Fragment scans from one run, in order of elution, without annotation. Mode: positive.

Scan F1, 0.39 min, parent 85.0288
#1 85.0292  100
#2 67.0550  7
#3 57.0344  27
#4 55.0187  4

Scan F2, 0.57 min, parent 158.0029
#1 158.0038  5
#2 128.9513  6
#3 125.0030  40
#4 112.1127  5
#5 106.9925  100
#6 97.0083  5
#7 78.9978  10

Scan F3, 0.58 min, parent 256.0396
#1 233.0246  100
#2 228.1244  5
#3 228.1021  26
#4 215.0137  47
#5 210.0922  17
#6 187.0190  13
#7 182.0971  28

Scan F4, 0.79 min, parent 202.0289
#1 184.1339  100
#2 184.0975  9
#3 179.0135  9
#4 178.9594  4
#5 161.0028  18
#6 156.1752  8
#7 156.1389  5
#8 156.1032  4
#9 148.0190  13
#10 130.0084  19
#11 101.9506  5
#12 97.0083  4
#13 86.0972  4

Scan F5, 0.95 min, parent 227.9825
#1 210.1130  6
#2 205.0294  100
#3 200.1275  6
#4 187.0187  24
#5 182.0973  17
#6 163.9406  11
#7 159.0242  5
#8 148.0189  5
#9 130.0085  7
#10 128.9517  5
#11 86.0972  11

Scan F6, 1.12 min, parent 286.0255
#1 281.0233  5
#2 264.0118  12
#3 263.0110  100
#4 258.9641  26
#5 246.0020  11
#6 245.0005  81
#7 244.9146  6
#8 240.9539  30
#9 239.9085  7
#10 226.9897  11
#11 217.0063  16
#12 191.9901  8
#13 190.9893  66
#14 172.9787  19
#15 154.9680  5

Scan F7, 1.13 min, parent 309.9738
#1 304.9699  5
#2 286.9602  12
#3 276.9747  7
#4 259.9654  14
#5 258.9643  84
#6 241.9548  15
#7 240.9538  100
#8 222.9430  7
#9 129.1392  5

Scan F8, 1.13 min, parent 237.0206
#1 218.9488  79
#2 214.0565  7
#3 214.0272  5
#4 214.0049  9
#5 213.9374  7
#6 200.9380  19
#7 196.0459  8
#8 191.9902  11
#9 190.9892  100
#10 186.0316  7
#11 172.9787  30
#12 154.9679  7
#13 109.0289  5
#14 84.9604  18

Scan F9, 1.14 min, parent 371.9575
#1 354.9352  26
#2 348.9458  7
#3 344.9055  4
#4 336.9268  5
#5 330.9301  5
#6 275.9432  7
#7 274.9417  4
#8 258.9637  21
#9 257.9323  10
#10 256.9316  7
#11 240.9536  24
#12 234.9621  46
#13 232.9290  8
#14 218.9847  6
#15 217.9521  4
#16 216.9514  100
#17 214.9189  6
#18 198.9406  25

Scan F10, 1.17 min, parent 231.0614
#1 213.0250  63
#2 208.0461  22
#3 203.0406  28
#4 201.0249  11
#5 195.0143  9
#6 190.0358  11
#7 189.0250  9
#8 186.0315  6
#9 185.0300  100
#10 183.0144  7
#11 173.0302  9
#12 171.0144  8
#13 167.0195  37
#14 157.0350  10
#15 155.0193  7
#16 147.0143  8
#17 143.0194  8
#18 129.0037  11

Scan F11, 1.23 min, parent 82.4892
#1 71.0299  100
#2 62.0247  82

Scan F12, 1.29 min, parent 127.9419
#1 110.0093  84
#2 100.0251  23
#3 86.9935  23
#4 82.0146  89
#5 68.9830  100
#6 66.0197  33

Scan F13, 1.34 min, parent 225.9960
#1 202.9808  32
#2 185.9712  4
#3 184.9701  100
#4 179.9914  18
#5 166.9596  24
#6 156.9753  7

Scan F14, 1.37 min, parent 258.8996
#1 212.8526  13
#2 198.8767  7
#3 122.9250  100
#4 114.8937  8
#5 84.9120  13

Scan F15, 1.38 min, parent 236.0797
#1 236.0806  50
#2 218.8606  11
#3 192.0901  8
#4 177.0669  25
#5 176.0590  16
#6 162.0434  15
#7 149.0116  100

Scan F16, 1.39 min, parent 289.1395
#1 289.1404  100
#2 271.1341  1
#3 253.1185  1
#4 238.8707  1
#5 231.9394  2
#6 229.1191  9
#7 220.8588  4
#8 215.9651  1
#9 214.8508  10
#10 212.8526  16
#11 211.1085  1
#12 199.1083  16
#13 198.1003  1
#14 186.9129  1
#15 170.1067  1
#16 139.0875  1
#17 128.0712  1
#18 112.8963  1

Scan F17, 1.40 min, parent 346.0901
#1 328.1014  5
#2 234.8350  4
#3 218.8604  8
#4 214.8508  7
#5 212.8526  100
#6 202.8871  5
#7 196.8788  5
#8 183.9606  6
#9 180.9046  12

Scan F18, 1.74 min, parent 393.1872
#1 376.1609  7
#2 375.1467  100
#3 357.1351  55
#4 345.1380  34
#5 339.1244  10
#6 329.1429  11
#7 327.1270  12
#8 309.1107  5
#9 303.1285  4
#10 287.0745  5
#11 285.1161  12
#12 261.1138  6
#13 243.1049  5
#14 231.0997  5
#15 213.0959  16
#16 212.0922  11

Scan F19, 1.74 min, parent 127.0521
#1 109.0484  100

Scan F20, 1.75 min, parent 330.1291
#1 312.1476  8
#2 312.1135  18
#3 284.1202  11
#4 277.0833  8
#5 222.0765  17
#6 204.0986  12
#7 198.0884  100
#8 184.0742  65
#9 169.0613  22
#10 168.0658  17
#11 156.0778  10
#12 127.0395  10
#13 115.0396  9
#14 112.0511  10
#15 104.1076  57
#16 97.0291  16
#17 85.0292  9
#18 73.0292  8

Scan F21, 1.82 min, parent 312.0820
#1 312.0800  77
#2 294.1150  12
#3 294.0702  15
#4 276.1087  5
#5 276.0617  6
#6 266.0775  69
#7 250.0823  5
#8 168.0656  6
#9 156.0774  5
#10 133.0499  10
#11 118.0867  100
#12 110.0719  12
#13 97.0290  6
#14 85.0293  5
#15 72.0815  58

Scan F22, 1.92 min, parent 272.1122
#1 272.1124  100
#2 254.1024  6
#3 254.0657  4
#4 236.0554  2
#5 226.1053  2
#6 200.0921  3
#7 182.0792  2
#8 147.0659  2
#9 127.0396  3
#10 111.0447  25
#11 110.0608  5
#12 97.0291  5
#13 96.0451  12
#14 93.0553  2
#15 85.0290  2
#16 83.0499  3
#17 81.0343  3
#18 69.0342  2

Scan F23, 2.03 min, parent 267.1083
#1 249.0987  94
#2 223.1447  12
#3 222.0755  16
#4 221.1290  10
#5 221.1044  100
#6 204.0771  9
#7 177.0337  7
#8 176.0827  20
#9 166.0619  14
#10 164.1074  13
#11 156.0772  71
#12 126.0919  15
#13 110.0718  54
#14 89.0604  6
#15 86.0973  7
#16 84.0815  29
#17 84.0452  10
#18 81.0342  15

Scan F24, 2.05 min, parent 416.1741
#1 416.1753  100
#2 398.1604  11
#3 320.1638  11
#4 319.1582  5
#5 238.0710  6
#6 213.0882  9
#7 204.0989  7
#8 145.0497  6
#9 127.0390  6
#10 118.0869  13
#11 116.0710  5
#12 97.0291  8
#13 87.0449  5
#14 85.0288  8
#15 81.0341  6
#16 72.0814  9
#17 70.0656  7
#18 69.0340  5

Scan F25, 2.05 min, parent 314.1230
#1 314.1249  46
#2 297.0778  6
#3 296.0752  100
#4 278.0645  7
#5 224.0538  12
#6 194.0427  9
#7 185.0424  4
#8 152.0324  7

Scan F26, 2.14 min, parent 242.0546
#1 224.0924  7
#2 180.1023  100
#3 162.0918  47
#4 144.0661  4
#5 121.0653  5
#6 114.0555  11
#7 81.0342  5

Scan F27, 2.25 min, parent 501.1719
#1 501.1771  20
#2 483.1899  5
#3 306.1181  4
#4 279.0679  6
#5 225.0567  9
#6 219.1349  5
#7 210.0765  100
#8 204.0987  8
#9 164.0715  24
#10 161.0921  8
#11 97.0287  5
#12 72.0816  12
#13 70.0659  5

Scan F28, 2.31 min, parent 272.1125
#1 272.1122  100
#2 254.1030  6
#3 213.0874  5
#4 182.0791  3
#5 162.0765  4
#6 111.0446  59
#7 110.0606  8
#8 97.0290  4
#9 96.0450  13
#10 83.0499  7
#11 70.0659  5

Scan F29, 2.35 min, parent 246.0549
#1 228.1230  7
#2 228.0871  100
#3 205.0294  6
#4 200.0924  29
#5 182.0816  48
#6 170.0817  5
#7 126.0918  4
#8 84.0451  6

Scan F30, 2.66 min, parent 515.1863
#1 353.0831  11
#2 299.0754  5
#3 296.0623  4
#4 242.0505  6
#5 241.0832  6
#6 224.0925  100
#7 224.0413  6
#8 190.9650  4
#9 178.0871  11
#10 175.1086  12
#11 72.0817  13

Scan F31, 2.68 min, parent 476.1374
#1 476.1361  100
#2 458.1266  47
#3 347.0937  6
#4 319.1613  4
#5 314.0840  8
#6 296.0741  10
#7 284.0621  2
#8 278.0634  3
#9 275.0744  18
#10 224.0910  3
#11 224.0549  7
#12 203.0528  2
#13 52.9026  3

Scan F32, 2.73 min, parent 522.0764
#1 486.1764  6
#2 432.0447  7
#3 414.0368  12
#4 370.0450  5
#5 348.0605  6
#6 330.0511  9
#7 312.0394  18
#8 300.0400  48
#9 298.0243  5
#10 294.0302  8
#11 276.0405  29
#12 258.0291  100
#13 246.0294  14
#14 240.0185  34
#15 228.0185  11
#16 204.0200  7
#17 186.0081  15
#18 167.9978  8

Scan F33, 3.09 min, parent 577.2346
#1 577.2398  16
#2 319.1624  100
#3 302.1356  5
#4 204.0984  49
#5 116.0710  6

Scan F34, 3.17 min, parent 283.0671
#1 283.0667  99
#2 265.0571  27
#3 237.0873  4
#4 169.0361  100
#5 97.0291  14

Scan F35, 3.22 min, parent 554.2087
#1 554.2115  51
#2 536.2000  47
#3 518.1859  10
#4 392.1555  37
#5 374.1455  100
#6 364.0326  6
#7 358.1489  28
#8 356.1338  26
#9 346.0204  35
#10 345.0174  37
#11 344.1321  16
#12 340.1408  25
#13 328.1397  7
#14 284.1113  6
#15 268.1184  7
#16 212.0923  9
#17 178.0868  5
#18 73.0292  5

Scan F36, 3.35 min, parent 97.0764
#1 97.0766  100
#2 71.0135  1
#3 70.0659  10
#4 69.0343  9
#5 53.0030  1

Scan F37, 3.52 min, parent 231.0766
#1 213.1238  100
#2 195.1133  9
#3 123.0921  39

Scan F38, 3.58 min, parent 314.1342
#1 297.1514  5
#2 296.1504  100
#3 296.1165  6
#4 296.0767  16
#5 267.1344  4
#6 251.1032  10
#7 197.9946  6
#8 164.1075  10

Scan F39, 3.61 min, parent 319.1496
#1 302.1255  26
#2 301.1414  65
#3 283.1294  42
#4 273.1364  52
#5 253.1187  100
#6 246.0429  22
#7 241.1184  21
#8 216.1236  26
#9 204.0984  46
#10 187.1077  31
#11 176.0931  22
#12 144.1025  78
#13 132.1025  49
#14 116.0710  24
#15 110.0717  20
#16 86.0972  54
#17 72.0816  61
#18 70.0662  23

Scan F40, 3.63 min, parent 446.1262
#1 446.1241  100
#2 428.1707  4
#3 428.1156  50
#4 356.0937  3
#5 317.0831  4
#6 314.0836  8
#7 296.0750  7
#8 278.0626  5
#9 273.1265  5
#10 272.1230  6
#11 245.0643  7
#12 224.0535  10
#13 182.0813  8
#14 165.0538  6
#15 147.1123  6
#16 142.0857  3
#17 129.1018  5
#18 70.0655  5

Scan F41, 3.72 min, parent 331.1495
#1 314.1255  11
#2 313.1432  31
#3 295.1319  9
#4 285.1463  11
#5 226.0717  59
#6 180.0664  13
#7 170.0817  100
#8 152.0712  41
#9 134.0606  15
#10 130.0506  34
#11 127.0392  13
#12 97.0292  22
#13 88.0763  18
#14 85.0292  18
#15 81.0342  11
#16 72.0818  11
#17 70.0657  12
#18 69.0342  10

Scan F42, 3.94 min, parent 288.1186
#1 271.1295  100
#2 270.1065  12
#3 253.1186  44
#4 252.0864  11
#5 235.1085  37
#6 223.1083  7
#7 217.0978  45
#8 211.1083  14
#9 205.0983  7
#10 198.0886  7
#11 193.0978  16
#12 191.0818  4
#13 189.1027  10
#14 181.0974  7
#15 175.0871  22
#16 144.0660  11
#17 126.0555  4

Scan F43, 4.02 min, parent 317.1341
#1 317.1379  86
#2 299.1273  25
#3 281.1518  18
#4 271.1307  83
#5 253.1176  24
#6 253.0820  21
#7 245.0013  17
#8 197.0971  26
#9 171.1132  28
#10 148.0611  25
#11 144.1026  25
#12 143.1184  100
#13 142.0868  90
#14 97.0291  37
#15 86.0974  29
#16 84.0815  21
#17 84.0452  45
#18 72.0817  46

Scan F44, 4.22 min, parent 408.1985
#1 390.1794  66
#2 372.1666  41
#3 362.1822  9
#4 354.1615  9
#5 344.1711  100
#6 326.1617  10
#7 324.1563  14
#8 288.1091  5
#9 270.1339  9
#10 269.1501  8
#11 252.1222  5
#12 251.1387  6
#13 249.1233  8
#14 246.0960  5
#15 221.1293  14
#16 216.0872  5
#17 194.1176  5
#18 85.0291  5

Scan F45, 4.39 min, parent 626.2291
#1 626.2224  6
#2 616.8586  5
#3 586.5445  4
#4 362.1442  46
#5 344.1347  100
#6 326.1252  33
#7 308.1114  8
#8 248.0802  11
#9 230.0710  6
#10 182.0815  9
#11 125.0270  4

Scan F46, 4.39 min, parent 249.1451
#1 231.1430  100
#2 111.0447  4
#3 87.1005  8
#4 86.0972  11

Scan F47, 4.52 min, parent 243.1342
#1 225.0961  7
#2 181.1057  100
#3 180.1024  14
#4 163.0952  43
#5 162.0918  6
#6 114.0555  5

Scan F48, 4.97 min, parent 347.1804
#1 330.1379  6
#2 329.1352  100
#3 311.1247  17
#4 305.1353  7
#5 287.1247  51
#6 269.1139  38
#7 251.1031  38
#8 233.0929  34
#9 227.1034  63
#10 223.1086  10
#11 215.1395  7
#12 215.0824  18
#13 209.0927  20
#14 205.0979  6
#15 191.0821  22
#16 187.0872  8
#17 173.0715  7
#18 103.0396  9

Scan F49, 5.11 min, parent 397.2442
#1 397.2452  87
#2 381.1769  5
#3 380.1932  12
#4 380.1277  6
#5 379.1218  100
#6 361.1073  5
#7 351.1270  11
#8 349.1115  7
#9 338.1200  8
#10 336.1035  7
#11 289.0908  37
#12 288.0862  12
#13 247.0807  7
#14 246.0727  5
#15 195.1133  99
#16 97.0291  4
#17 70.0659  6

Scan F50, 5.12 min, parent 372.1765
#1 372.1726  78
#2 354.1655  16
#3 354.1128  16
#4 336.1937  17
#5 336.1536  12
#6 318.1828  16
#7 306.1826  100
#8 211.1447  25
#9 210.1127  26
#10 209.1292  80
#11 192.1024  16
#12 181.1342  78
#13 97.0290  12
#14 86.0970  13
#15 84.0814  13
#16 84.0454  12
#17 72.0816  12
#18 70.0660  29

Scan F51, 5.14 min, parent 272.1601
#1 254.1390  25
#2 254.1030  13
#3 237.0877  7
#4 236.1283  9
#5 227.1402  12
#6 226.1214  19
#7 201.0873  9
#8 183.0780  8
#9 173.0927  82
#10 155.0820  24
#11 140.0711  10
#12 128.0712  100
#13 90.0558  22
#14 86.0972  9
#15 84.0816  10
#16 81.0342  7
#17 72.0816  44
#18 70.0660  40

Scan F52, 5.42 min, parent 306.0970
#1 288.1256  15
#2 288.0876  95
#3 271.0608  17
#4 270.0753  13
#5 260.0899  18
#6 242.0817  100
#7 234.0766  15
#8 231.0748  28
#9 227.0708  30
#10 215.0711  15
#11 214.0867  13
#12 206.0457  20
#13 162.0555  53
#14 156.0775  15
#15 144.1024  13
#16 127.0396  15
#17 72.0817  20
#18 70.0659  19

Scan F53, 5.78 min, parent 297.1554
#1 280.1750  10
#2 280.1194  9
#3 279.1458  39
#4 251.1028  6
#5 235.1560  29
#6 234.1127  6
#7 209.0928  7
#8 181.0974  9
#9 177.1026  31
#10 165.1026  7
#11 156.0772  100
#12 141.1026  10
#13 120.0812  8
#14 110.0718  62
#15 95.0610  14
#16 86.0971  9
#17 72.0816  11
#18 70.0659  21

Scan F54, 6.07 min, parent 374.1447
#1 374.1431  100
#2 356.1344  84
#3 328.1400  15
#4 308.1129  13
#5 239.1766  14
#6 236.1291  24
#7 230.1028  17
#8 220.0820  16
#9 213.1239  14
#10 212.0924  33
#11 203.1029  14
#12 170.0817  17
#13 152.0709  16
#14 144.1024  20
#15 127.0396  14
#16 88.0401  28
#17 86.0972  26
#18 70.0660  51

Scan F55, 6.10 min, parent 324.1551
#1 306.1396  7
#2 209.0927  40
#3 181.0977  96
#4 162.0917  9
#5 121.0653  5
#6 116.0712  100
#7 96.0450  6
#8 84.0451  10
#9 70.0659  87

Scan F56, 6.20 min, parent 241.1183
#1 241.1219  57
#2 224.1288  15
#3 224.0923  18
#4 223.1095  26
#5 195.1129  18
#6 177.1031  12
#7 144.1023  14
#8 142.0503  10
#9 130.0504  13
#10 126.0555  78
#11 111.0447  100
#12 99.0448  57
#13 86.0972  28
#14 84.0816  13
#15 84.0452  28
#16 83.0499  17
#17 72.0817  12
#18 70.0659  36

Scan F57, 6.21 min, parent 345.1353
#1 214.1272  100
#2 213.1240  53
#3 196.1167  8
#4 195.1133  4
#5 178.1062  5
#6 74.0325  5
#7 73.0292  21
#8 57.0343  7

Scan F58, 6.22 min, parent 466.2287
#1 466.2350  97
#2 448.2285  8
#3 195.1133  100
#4 192.0661  5
#5 156.0773  5
#6 110.0718  4
#7 70.0659  11

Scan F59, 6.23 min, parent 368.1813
#1 368.1805  100
#2 351.1573  30
#3 350.1210  11
#4 291.1352  12
#5 273.1469  14
#6 267.1348  25
#7 255.1456  15
#8 221.1292  75
#9 209.0914  12
#10 206.0816  13
#11 166.0621  12
#12 156.0772  49
#13 144.1023  12
#14 136.0397  19
#15 110.0719  45
#16 96.0451  19
#17 86.0973  19
#18 70.0659  28

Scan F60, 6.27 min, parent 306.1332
#1 306.1368  100
#2 289.1220  4
#3 288.1242  21
#4 288.0874  6
#5 270.1132  3
#6 260.1404  5
#7 246.1130  6
#8 242.0821  3
#9 228.1026  6
#10 209.1290  5
#11 152.0710  11
#12 137.0602  7
#13 134.0604  6
#14 120.0814  4
#15 96.0450  6
#16 86.0971  4
#17 81.0342  24
#18 70.0659  11

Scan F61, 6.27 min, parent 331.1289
#1 331.1276  91
#2 287.1397  11
#3 268.1660  11
#4 241.0825  26
#5 232.1300  24
#6 215.1032  21
#7 214.1193  26
#8 197.0926  15
#9 195.0770  15
#10 186.1246  11
#11 169.0975  11
#12 165.1026  14
#13 130.0503  32
#14 96.0450  11
#15 86.0971  12
#16 84.0451  68
#17 72.0816  100
#18 70.0659  14

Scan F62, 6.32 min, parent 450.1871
#1 450.1862  50
#2 432.1789  27
#3 366.2030  17
#4 287.1611  7
#5 279.1346  9
#6 269.1500  24
#7 261.1239  8
#8 251.1395  24
#9 249.1239  33
#10 221.1291  52
#11 188.0923  10
#12 183.1134  8
#13 179.0707  100
#14 161.0601  42
#15 144.1023  8
#16 133.0652  6
#17 72.0815  7
#18 70.0659  9

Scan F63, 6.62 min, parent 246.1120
#1 246.1120  100
#2 228.1017  9
#3 202.0866  4
#4 200.1255  3
#5 200.0700  2
#6 175.0188  5
#7 168.0660  2
#8 158.0816  4
#9 136.0761  14
#10 126.0554  5
#11 106.0505  2
#12 97.0290  2
#13 86.0972  5
#14 84.0451  9
#15 81.0342  56
#16 72.0814  4
#17 71.0692  5
#18 70.0659  14

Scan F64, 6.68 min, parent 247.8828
#1 220.0973  100
#2 202.0867  26

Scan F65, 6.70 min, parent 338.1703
#1 338.1688  100
#2 320.1527  7
#3 320.1125  11
#4 293.1509  9
#5 243.1347  17
#6 235.1448  36
#7 195.1133  26
#8 177.1030  20
#9 148.0608  21
#10 130.0502  14
#11 110.0716  7
#12 102.0555  18
#13 97.0655  8
#14 96.0450  82
#15 86.0971  11
#16 84.0451  16
#17 70.0659  18
#18 69.0707  9

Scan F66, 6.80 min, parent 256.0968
#1 256.0950  100
#2 239.0716  3
#3 238.1043  10
#4 238.0714  4
#5 228.1024  3
#6 212.1078  5
#7 210.1126  3
#8 210.0923  43
#9 195.0810  10
#10 184.1127  4
#11 182.0973  3
#12 167.0860  12
#13 141.0702  5
#14 132.0812  10
#15 132.0448  19
#16 126.0555  3
#17 124.0398  14
#18 91.0549  27

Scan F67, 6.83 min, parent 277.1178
#1 277.1178  100
#2 260.1281  6
#3 259.1088  6
#4 250.1274  5
#5 249.1238  90
#6 242.0813  6
#7 231.1132  14
#8 215.1185  8
#9 214.0867  7
#10 203.1185  5
#11 176.1076  17
#12 164.1077  5
#13 150.1115  8
#14 149.1078  5
#15 148.0956  17
#16 147.0922  10
#17 120.0812  20
#18 70.0659  6

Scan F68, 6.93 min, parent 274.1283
#1 256.1188  16
#2 256.0966  25
#3 238.1088  17
#4 232.1192  36
#5 228.1230  14
#6 214.1077  100
#7 213.0789  16
#8 196.0974  39
#9 178.0869  15
#10 165.0551  77
#11 148.0522  33
#12 130.0866  35
#13 124.0761  17
#14 116.0711  14
#15 100.0763  18
#16 88.0764  29
#17 81.0342  15
#18 70.0659  43

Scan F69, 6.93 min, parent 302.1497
#1 285.1242  15
#2 284.1251  11
#3 284.0906  7
#4 261.1238  100
#5 257.1865  7
#6 242.1383  11
#7 242.1182  14
#8 193.0836  22
#9 158.1180  35
#10 155.0819  10
#11 147.0771  13
#12 144.1024  59
#13 136.0761  45
#14 130.0504  11
#15 111.0447  8
#16 98.0608  8
#17 86.0971  19
#18 70.0659  60

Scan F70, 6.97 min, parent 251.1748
#1 251.1757  61
#2 234.0491  6
#3 233.1293  4
#4 233.0450  100
#5 205.0500  8
#6 188.0448  12

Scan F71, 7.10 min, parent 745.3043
#1 338.1354  12
#2 261.1257  5
#3 245.1138  100
#4 233.1291  29
#5 227.1025  7
#6 70.0659  80

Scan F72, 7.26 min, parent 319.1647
#1 319.1694  56
#2 301.1604  10
#3 301.1205  7
#4 273.1266  7
#5 256.1382  7
#6 255.1347  100
#7 224.1289  7
#8 209.1293  5
#9 199.1083  4
#10 193.0978  15
#11 190.0503  9
#12 156.0774  6
#13 153.0664  6
#14 148.0760  25
#15 144.1024  11
#16 126.0918  15
#17 86.0972  6
#18 70.0659  8

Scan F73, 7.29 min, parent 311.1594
#1 293.1509  23
#2 267.1350  9
#3 265.1557  6
#4 251.1395  23
#5 233.1292  23
#6 177.0547  5
#7 165.1030  10
#8 154.0871  6
#9 147.0922  6
#10 136.0397  100
#11 118.0869  4
#12 116.0711  10
#13 112.0399  20
#14 102.0555  4
#15 96.0450  17
#16 86.0971  6
#17 72.0817  8
#18 70.0659  9

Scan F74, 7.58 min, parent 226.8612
#1 209.0713  84
#2 199.0868  100
#3 181.0763  21

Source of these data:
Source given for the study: cereal vinegar sediment (food)
Mass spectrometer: Q Exactive HF-X
Sample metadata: material: cereal vinegar sediment; extract: 80% methanol; method: positive mode, HSS T3, Q Exactive HF-X
Study: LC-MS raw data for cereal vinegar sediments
